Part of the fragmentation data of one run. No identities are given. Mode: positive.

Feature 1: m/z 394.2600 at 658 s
377.0883 3
376.3140 95
375.3355 100
374.3561 5
310.2534 10
309.2679 13
308.2668 4
282.3145 3
281.2560 8

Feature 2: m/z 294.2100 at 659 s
277.2603 99
276.2278 100
266.2841 25
259.2837 23
258.1946 15
252.2926 6
248.2639 8
247.2681 12
246.2456 15
238.2492 13
237.2831 13
236.1325 10
234.2392 11
222.2541 9
211.0182 6
210.2213 11
206.1877 6
182.2270 6
168.1572 6
154.1468 10
148.9875 5
135.1307 4

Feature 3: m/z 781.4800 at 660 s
764.5504 100
763.4877 77
752.9808 12
749.5535 24
746.4978 13
725.9462 20
723.6400 16
722.5182 14
721.5323 26
708.5682 12
694.5878 19
693.6108 13
691.6606 16
677.5427 13
651.5912 28
642.4666 28
635.6533 13
619.5333 20
593.3849 35
549.4990 12
509.2603 14
390.2875 83

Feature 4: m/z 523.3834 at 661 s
523.3760 12
506.3738 9
505.3216 41
491.3287 9
487.4549 3
479.5698 4
477.4392 3
465.4052 19
463.3173 10
449.3931 9
447.4132 7
435.4912 3
433.3321 4
411.3695 5
410.3843 7
409.4744 3
395.3029 3
394.3326 4
393.3116 7
392.3163 17
251.1634 3
132.0641 100

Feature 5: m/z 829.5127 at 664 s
821.2284 15
813.1493 21
812.5485 100
811.6276 80
799.2722 36
797.4989 17
793.5746 16
777.4004 20
771.3944 11
769.2273 13
742.6093 30
717.7773 28
716.6427 31
715.9491 11
690.6658 13
684.6917 22
658.6786 13
618.1835 12
546.2877 10
483.3221 12
437.5026 20
227.1902 25

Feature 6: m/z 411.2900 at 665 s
394.2401 23
393.2627 100
392.3683 12
379.2993 9
375.2611 10
365.2722 9
355.1598 10
353.2815 12
351.2481 28
337.1981 14
323.2868 8
309.2064 12
295.2245 8
293.1844 5
289.0994 5
279.1470 8
267.1361 5
263.2085 6
245.0849 5
239.1015 6
233.0735 20
180.8778 6

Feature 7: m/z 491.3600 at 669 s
392.2532 100
374.2428 22
308.1962 26
116.1067 3
100.1119 48

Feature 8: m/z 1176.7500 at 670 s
1148.5396 11
1140.8549 38
1125.6226 61
1118.6926 35
1116.7924 44
1114.0758 71
1106.7360 11
1104.7787 80
1091.7655 100
1075.8654 45
1061.8602 27
1018.7764 17
978.8966 41
898.8558 12
858.4401 17
850.6084 22
843.4471 17
685.3751 46
481.3962 18
427.4637 10

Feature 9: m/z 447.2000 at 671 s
447.2047 100
391.1423 14
353.1869 25
335.0795 1
297.1242 3
241.0618 1
165.0307 3

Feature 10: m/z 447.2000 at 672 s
431.1585 7
430.4299 6
429.3372 12
428.3215 4
414.3529 3
401.4155 2
391.1877 100
389.3207 4
387.2599 2
353.2612 62
335.1861 3
297.1750 4

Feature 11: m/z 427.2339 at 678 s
395.2480 2
325.1606 3
295.1505 4
255.1186 6
237.1469 4
195.0979 4
193.0813 3
185.1165 3
183.0620 4
181.0824 4
169.1337 3
149.0592 9
140.1416 5
140.1065 100
138.1270 2
133.0858 3
129.0540 5
123.1163 4
123.0415 7
119.0490 3
111.0438 7
101.0596 3

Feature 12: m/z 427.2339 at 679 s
410.3806 74
409.3741 100
408.3520 13
395.3765 22
391.3328 11
381.4047 12
369.3280 14
367.3012 20
353.3420 9
339.3480 9
337.2117 7
325.2897 12
315.2892 18
311.2574 7
309.3058 7
295.2729 8
287.3118 15
269.2171 50
255.2245 10
185.1346 8
140.1303 37
129.0343 8

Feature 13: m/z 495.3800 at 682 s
478.2899 9
477.3889 25
463.4482 5
449.3442 3
439.2974 11
437.3582 22
436.2491 2
435.2999 11
394.3358 17
393.3028 12
392.3206 100
382.2990 2
103.1240 4
102.0586 7

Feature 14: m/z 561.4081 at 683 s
552.6351 5
544.4977 17
543.4854 29
533.5908 20
532.5786 30
529.3544 8
526.4129 4
503.4000 27
502.4597 5
501.3537 8
487.3782 4
485.3532 11
478.4335 7
475.4309 6
467.4442 4
449.4829 9
448.4914 5
425.3494 4
392.2964 100
391.0819 4
170.1738 99
138.0770 4

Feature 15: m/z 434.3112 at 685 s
417.3319 10
416.3645 32
415.4453 7
402.4131 4
399.3403 4
398.3975 5
393.3226 3
392.4601 5
377.4446 5
376.3221 16
375.3052 4
374.2934 8
371.3581 2
364.1976 2
351.2268 3
350.3135 100
332.2560 9
331.2957 3
322.2925 3
289.3084 2
123.1605 2

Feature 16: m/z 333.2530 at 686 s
316.2887 7
315.2021 100
305.3054 4
297.2119 7
291.3108 6
287.2075 11
277.1524 14
275.2092 8
273.2783 8
261.1880 4
259.2200 6
250.1979 6
249.1746 4
219.1612 4
211.1034 14
205.0874 4
193.1226 4
191.2358 5
189.1512 4
165.1025 4
149.0423 13
123.0597 6

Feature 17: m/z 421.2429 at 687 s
376.2585 100
308.2552 4
307.2597 3
291.1932 7
281.2437 10
169.1192 2
140.1430 6

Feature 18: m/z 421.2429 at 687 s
404.3312 3
403.3523 6
377.0798 3
376.3056 48
375.3040 8
337.2159 18
320.1603 4
319.1957 100
281.2791 6

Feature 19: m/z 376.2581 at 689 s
359.4439 9
358.3651 80
343.3572 3
341.3526 5
318.3562 4
302.2308 52
301.0908 4
294.0027 10
293.2256 100
292.2280 23
275.2921 9
274.3115 7
260.2722 5
218.2069 3
209.1372 9

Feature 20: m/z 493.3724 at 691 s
476.2777 17
475.3716 12
461.3872 3
457.5265 2
449.3395 2
448.2537 4
447.3830 2
435.3087 6
433.2691 6
417.4377 8
399.3474 2
394.3291 13
393.3195 17
392.3244 100
381.4182 4
380.2972 6
377.3224 4
273.1045 2
102.1391 38

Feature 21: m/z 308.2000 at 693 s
308.1963 100
291.1689 3
290.1860 3
225.1227 2
224.1385 33
207.1120 55
140.1430 2
102.0911 4

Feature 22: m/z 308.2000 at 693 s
291.2244 18
290.2414 27
289.3330 2
252.2597 3
250.2967 3
225.1317 14
224.1820 47
207.1373 100
140.1358 3

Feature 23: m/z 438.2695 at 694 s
422.3268 100
421.3339 21
394.3450 9
393.2889 2
383.2797 4
381.3745 2
379.3239 6
339.2984 11
338.2868 19
299.2458 2
298.2508 6

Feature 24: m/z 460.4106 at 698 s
442.2752 2
349.1188 3
348.3056 100
347.3572 7
321.2791 30
140.1055 11

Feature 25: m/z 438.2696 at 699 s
421.3278 100
420.5075 8
393.3420 30
392.3595 5
338.3005 28
298.3088 6

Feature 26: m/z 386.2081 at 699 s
369.2437 100
368.3439 25
367.4305 2
351.2933 5
350.3159 11
344.4229 2
341.3133 3
340.3282 2
333.2297 3
330.2111 2
328.3037 3
326.2830 4
250.2166 2
249.1625 2
233.1560 3

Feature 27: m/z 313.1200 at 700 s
296.2368 8
295.1711 71
294.2811 8
285.2068 10
284.1599 13
281.2071 6
277.2211 17
271.1900 32
267.1563 8
257.0067 100
255.2386 8
253.1921 23
239.1639 9
227.1176 6
186.2084 6
183.0539 28
175.0581 21
156.0884 10
149.0162 8
138.1686 13
83.1166 38
74.0844 9

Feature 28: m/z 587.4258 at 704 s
578.9926 8
570.4552 34
569.4561 7
555.3893 3
529.4536 2
527.4490 2
475.3986 4
474.5238 6
392.2831 11
211.2251 3
210.2596 2
200.1302 3
199.1163 5
196.1801 100
195.0031 4
139.0799 2
124.0887 22

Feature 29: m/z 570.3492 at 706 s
555.4523 5
553.4194 11
552.4709 11
538.4336 3
535.5161 3
534.5067 2
525.9891 3
512.5215 4
438.3088 6
416.2055 4
392.3403 5
382.2094 2
357.2086 5
356.2762 100
316.2152 2
298.2198 5
258.1174 4
216.1140 50
195.0772 8
159.0422 3
123.0695 2

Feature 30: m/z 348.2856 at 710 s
331.3409 44
330.2999 100
320.2937 7
313.3174 13
312.3142 13
306.2564 9
302.2686 16
292.1340 17
290.3387 8
289.2411 10
288.0837 10
278.3161 6
271.2866 5
248.2627 7
235.1714 16
233.2328 8
226.2346 7
209.2219 9
182.1682 9
163.0511 6
149.0952 7
140.1665 17

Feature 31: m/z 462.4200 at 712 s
445.2950 2
444.3569 4
350.2843 23
349.3045 100
348.3357 43
347.3207 2
323.2944 5
322.2986 24
321.2848 11
141.1062 4
140.0988 8

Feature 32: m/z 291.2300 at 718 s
273.2020 100
272.2404 4
255.1902 4
249.2537 5
247.2919 3
245.2012 16
235.1595 27
231.0892 6
221.1438 45
217.1672 5
207.1454 4
205.1655 4
203.2119 8
193.0895 9
191.1054 4
179.1585 9
169.1281 30
163.0674 5
151.0946 5
149.0867 9
135.1098 5
123.1448 6

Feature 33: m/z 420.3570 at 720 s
411.8256 3
405.4237 3
403.2379 14
402.3273 35
390.3945 7
388.4647 4
384.3277 3
375.4124 3
374.3350 3
364.3387 4
362.4464 4
361.3784 3
360.3802 4
336.3276 3
334.3550 5
333.3831 17
319.3661 2
318.2448 5
308.2890 3
292.3095 2
281.2540 10
88.1095 100

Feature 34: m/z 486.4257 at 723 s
477.9138 3
469.3032 23
468.4200 21
454.3712 4
451.4534 7
450.3717 2
431.3345 4
429.5111 2
428.3532 4
427.2051 2
426.2609 4
423.3128 4
421.3412 3
411.3492 3
401.2482 2
375.3829 7
374.3335 100
373.3401 9
348.3362 4
347.3253 25
302.2307 4
140.1110 11

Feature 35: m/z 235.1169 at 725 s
218.1709 2
217.1891 100
216.2219 3
193.1949 8
191.1570 4
189.2034 11
179.1522 17
178.1884 7
177.0516 7
175.1126 8
167.1898 4
165.1826 5
163.2145 3
151.0482 11
149.0881 13
147.1526 5
138.1214 3
135.0601 19
133.0896 2
121.1037 3
113.0071 11

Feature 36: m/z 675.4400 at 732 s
667.9894 2
666.9955 100
658.4879 93
643.5351 3
615.4210 2
614.2330 4
563.4780 4
562.4810 5
487.9870 3
227.1553 23

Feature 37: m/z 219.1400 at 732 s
219.1371 100
201.1267 13
201.0907 2
191.1061 2
177.1269 2
177.0904 2
175.1111 1
173.0956 7
163.1477 1
163.0749 2
159.0800 1
149.1322 1
149.0958 1
149.0592 27
147.0801 1
145.0644 3
135.1165 1
135.0800 4
121.1009 1
121.0280 2
97.0646 4
95.0853 1

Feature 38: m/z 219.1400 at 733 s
202.1031 7
201.1591 100
191.1406 15
178.0627 8
177.1528 22
175.1953 12
173.1429 7
163.9388 3
163.1162 33
162.1133 3
159.1404 9
149.0892 35
147.1497 6
145.1417 20
135.9355 4
135.1591 14
125.1578 3
121.1247 4
96.1313 8
89.0661 3

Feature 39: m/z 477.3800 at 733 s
477.3768 100
376.2581 3
365.2523 16
323.2544 6
211.1297 2
102.1275 77
102.0914 2

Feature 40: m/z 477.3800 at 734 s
460.3463 19
459.3655 26
458.5251 4
445.3157 6
442.3112 3
441.3713 4
421.2234 6
419.3811 8
417.3899 7
403.3114 4
390.2585 20
378.3924 6
377.3564 16
376.3288 21
375.4124 10
374.3528 4
366.2730 8
365.3216 100
364.3630 7
323.2886 27
211.1940 5
102.1048 33

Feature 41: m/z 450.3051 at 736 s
433.2074 12
432.3274 46
431.3686 6
422.5067 4
418.3814 3
415.2717 3
408.3736 4
394.0883 25
393.1933 8
392.2822 100
391.3452 4
390.4435 5
377.3214 4
376.3795 7
366.2764 4
348.2938 14
338.2548 6
337.2914 9
336.3655 4
310.2906 5
309.3477 3
141.1307 3

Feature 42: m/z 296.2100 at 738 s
279.1561 100
278.2340 56
261.2529 4
260.3062 3
254.1789 3
240.1700 3
239.2949 4
238.1663 3
236.2039 5
224.1957 4
223.1428 26
222.0632 17
221.0970 4
213.1638 3
196.1713 3
194.0957 2
193.1661 2
149.1496 2
140.1417 3

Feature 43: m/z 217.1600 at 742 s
200.0859 3
199.1919 60
198.2227 6
189.1277 25
176.0943 9
175.1386 18
173.1840 8
161.0841 23
158.1557 10
157.1632 10
155.2050 3
149.0889 5
147.1051 10
145.0434 2
135.0368 28
123.1086 2
111.1468 2
95.0976 100

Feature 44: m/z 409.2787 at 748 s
392.2775 15
391.2997 100
390.3209 17
377.2849 15
373.3667 19
363.3321 13
353.1910 9
352.2616 6
351.3267 9
349.3018 14
335.1884 8
333.2945 6
321.2501 10
309.2113 6
307.1656 7
297.2312 13
296.2467 29
293.2361 9
287.2425 7
283.0979 5
183.1643 5
123.0401 7

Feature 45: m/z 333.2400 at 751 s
316.1807 7
315.2179 100
305.2966 3
297.2351 6
291.3280 4
287.2220 7
277.3152 5
275.2999 3
273.2121 29
263.2647 9
259.1447 5
255.1635 12
249.1697 3
245.1307 7
219.2436 3
211.1154 9
205.2349 5
203.1969 3
195.1931 5
193.2361 3
163.1107 3
149.0698 4

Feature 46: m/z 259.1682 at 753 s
242.2610 8
241.1676 74
231.1820 24
223.0812 4
217.1091 48
215.2363 14
213.1528 16
203.1608 100
201.1255 27
199.1888 28
189.1904 18
187.1211 5
185.1046 21
175.1512 23
171.2147 5
162.1544 9
157.0865 5
151.1068 3
149.0614 85
137.0921 14
135.1140 9
123.1343 4

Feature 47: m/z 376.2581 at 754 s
359.2902 8
358.3432 100
341.3040 3
334.3078 3
333.3969 3
332.4119 3
330.3262 3
320.3933 3
316.2040 2
315.1685 4
306.3403 4
304.2933 3
302.2279 30
293.2624 74
292.3154 10
277.2527 3
275.3344 3
273.2865 5
221.1745 3
209.1768 5
204.1343 3
100.1276 17

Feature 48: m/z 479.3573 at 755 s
462.3436 5
461.3785 15
460.3438 3
447.4077 2
433.4350 2
421.3973 6
419.3739 9
405.4097 3
393.1552 2
392.3174 100
391.3524 2
388.3413 5
376.3537 2
367.3569 6
366.3218 7
349.4341 2

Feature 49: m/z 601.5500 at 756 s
601.5522 100
489.4272 4
488.4259 6
487.4258 3
462.4167 5
461.4137 7
460.4107 2
387.2110 1
349.2896 1
216.1222 2
141.1462 6
140.1429 14

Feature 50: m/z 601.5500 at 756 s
489.4771 29
488.5028 100
487.5522 33
486.5496 2
462.4962 16
461.5022 55
460.5027 17
349.3303 5
348.3325 3
140.1080 4

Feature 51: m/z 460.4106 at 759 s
443.3603 2
442.3686 4
405.1997 5
404.2583 14
388.2105 7
349.2389 3
348.2933 100
347.3177 8
321.2878 33
209.1878 2
140.0823 10

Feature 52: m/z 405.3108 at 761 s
405.3073 8
388.2388 4
387.2732 39
386.2348 3
373.3275 3
369.3183 5
349.0964 30
347.3244 7
345.2111 3
332.1920 15
331.2485 4
330.1937 4
306.1888 3
303.2180 3
279.2458 4
277.1162 3
265.2146 4
237.2613 4
219.1513 4
170.0877 100
169.0719 34
155.0612 5

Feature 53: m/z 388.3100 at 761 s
388.3089 5
373.2876 5
371.3230 100
370.3340 12
355.3118 6
353.3564 3
343.2576 3
332.1677 11
331.2289 4
325.2692 9
300.1541 4

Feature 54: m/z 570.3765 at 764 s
554.1937 13
553.4509 82
552.5060 100
551.8464 18
538.4650 17
535.5048 33
534.5092 15
526.5352 18
525.8176 14
513.6101 23
512.3475 38
511.3835 15
510.3987 17
496.3630 12
459.3171 60
457.5228 19
453.4261 13
432.4237 18
392.3108 16
356.3369 24
300.3630 15
195.0526 33

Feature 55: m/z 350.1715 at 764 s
333.9319 4
333.2141 100
332.2704 13
331.2446 2
256.1259 22
218.1263 10
135.9887 81
124.1645 3
123.1349 2

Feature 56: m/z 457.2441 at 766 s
440.2617 30
439.3731 100
438.3831 34
425.4318 21
421.3734 14
411.4100 16
410.4594 8
401.3463 19
400.6884 19
399.3353 14
397.3951 31
383.4076 13
357.3696 9
355.3612 11
354.3731 7
339.3519 14
337.3178 9
335.0391 18
325.3707 21
300.7359 20
297.0140 7
267.3275 8

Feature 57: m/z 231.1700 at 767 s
214.2198 5
213.1601 58
203.1308 32
189.0782 87
187.1185 9
185.1011 5
173.1224 12
172.1368 7
171.1627 9
161.0690 76
149.0950 71
147.0275 24
145.1802 7
135.0380 100
132.9547 11
123.0784 7
121.0441 22
119.0447 7
113.1398 5
111.0654 5
109.0623 95
95.1052 9

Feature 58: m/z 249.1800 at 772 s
231.1749 32
230.1612 18
203.1432 9
193.1218 58
192.1373 9
189.1267 17
179.1062 38
178.0937 66
177.1267 11
177.0904 28
175.1112 69
165.0903 20
163.1113 21
161.0953 15
151.0749 67
149.0956 46
149.0593 13
147.0799 27
135.0800 100
133.0645 11
109.1009 32
107.0489 14

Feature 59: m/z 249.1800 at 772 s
231.2613 100
221.2288 6
213.2535 4
207.1536 6
205.1973 5
203.2164 7
193.1574 21
192.1919 4
191.2161 8
189.1614 7
179.1149 28
178.1416 12
177.2212 6
176.0940 6
175.1070 18
165.1288 8
163.1711 6
161.1147 6
151.1440 7
149.0762 10
135.0625 12
132.1327 11

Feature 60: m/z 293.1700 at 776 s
293.1719 100
275.2355 2
275.1995 4
275.1621 2
265.1784 2
249.1846 2
237.1112 4
233.1515 3
165.1261 1
151.1109 1
149.0591 63
139.1110 1
137.1326 1
137.0947 1
135.1163 1
127.1111 3
123.1162 3
123.0796 1
121.1007 1
121.0284 2
109.1008 26
95.0856 1

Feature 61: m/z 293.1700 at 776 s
275.2272 100
265.2520 10
257.2458 12
251.2353 7
250.2439 7
249.2538 8
247.2840 9
237.1442 29
235.2455 7
233.1366 14
221.1954 14
209.2277 10
205.1250 4
191.1925 5
167.1242 11
163.1965 6
153.2012 5
151.1683 5
149.0925 45
139.1327 4
127.0322 68
109.1104 91

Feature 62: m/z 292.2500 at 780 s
275.1977 3
274.2456 37
264.0283 13
250.2331 3
247.2286 4
246.2783 4
236.1582 6
233.2719 7
232.2706 3
218.2461 3
170.1659 24
169.1692 20
163.0702 3
131.8657 3
131.0401 100
121.1516 3
113.0677 33
111.1308 10
109.1074 3
95.1276 6
83.0996 11
71.0769 16

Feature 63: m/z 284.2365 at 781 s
267.2276 48
266.2789 100
265.3055 16
257.1669 5
256.2835 79
249.3071 5
242.2018 10
238.2592 10
228.1461 9
227.2669 6
226.1991 8
225.2170 5
224.2795 6
209.8786 4
202.1979 3
186.2092 10
182.1496 3
166.2127 7
154.1685 6
127.0261 3
109.0914 3
83.1014 4

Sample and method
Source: Homo sapiens
Instrument: LTQ Orbitrap Velos
Preparation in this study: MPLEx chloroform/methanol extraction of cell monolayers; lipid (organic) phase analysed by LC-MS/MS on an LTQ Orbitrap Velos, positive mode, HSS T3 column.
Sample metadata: treatment: mock infection; time: 36 h; method: lipidomics LC-MS/MS positive mode, HSS T3 column, LTQ Orbitrap Velos; material: primary human airway epithelial cells
Data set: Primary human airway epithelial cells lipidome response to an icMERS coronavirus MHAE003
